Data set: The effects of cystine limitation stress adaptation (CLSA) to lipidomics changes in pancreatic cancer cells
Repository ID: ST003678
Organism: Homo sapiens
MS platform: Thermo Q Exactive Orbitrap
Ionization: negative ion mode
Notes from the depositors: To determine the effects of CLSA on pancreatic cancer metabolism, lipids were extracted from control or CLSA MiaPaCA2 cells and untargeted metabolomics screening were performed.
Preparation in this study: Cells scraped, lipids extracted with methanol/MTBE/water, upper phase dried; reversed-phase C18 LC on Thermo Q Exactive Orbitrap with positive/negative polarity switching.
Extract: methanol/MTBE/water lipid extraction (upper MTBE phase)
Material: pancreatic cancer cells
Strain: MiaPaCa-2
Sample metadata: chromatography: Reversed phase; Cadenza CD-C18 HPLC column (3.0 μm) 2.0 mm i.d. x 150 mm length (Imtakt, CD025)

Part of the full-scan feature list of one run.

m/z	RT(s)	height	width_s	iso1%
509.225	1355	1.0e5	43	-
283.265	1355	9.7e4	20	-
535.240	1355	9.4e4	31	-
277.130	1355	8.7e4	31	-
469.030	1355	8.4e4	62	-
393.177	1355	8.4e4	50	-
220.969	1355	8.0e4	13	-
451.183	1355	7.8e4	60	-
213.016	1355	7.7e4	34	-
285.208	1355	7.6e4	43	-
187.135	1355	7.5e4	66	-
553.250	1355	7.3e4	20	-
255.233	1355	7.2e4	50	-
673.486	1355	6.9e4	22	-
153.057	1355	6.8e4	34	-
436.192	1355	6.5e4	19	-
269.140	1355	6.4e4	60	-
726.629	1358	6.4e5	10	-
656.514	1358	5.0e5	13	45
629.495	1358	2.8e5	13	-
743.583	1358	2.5e5	13	-
493.500	1358	1.4e5	38	-
291.145	1358	1.1e5	63	-
1028.731	1358	1.0e5	16	-
884.606	1358	1.0e5	15	-
872.584	1358	9.4e4	10	-
878.681	1358	8.7e4	12	-
491.484	1358	7.0e4	22	-
167.072	1358	7.0e4	40	-
253.109	1358	6.8e4	32	-
241.181	1358	6.6e4	56	-
203.035	1358	6.5e4	63	-
313.239	1358	6.5e4	56	-
257.006	1358	5.9e4	17	-
759.580	1361	4.0e5	19	-
690.548	1361	3.4e5	19	47
830.605	1361	1.3e5	19	-
319.039	1361	8.6e4	65	-
264.992	1361	6.9e4	65	-
301.166	1361	5.6e4	43	-
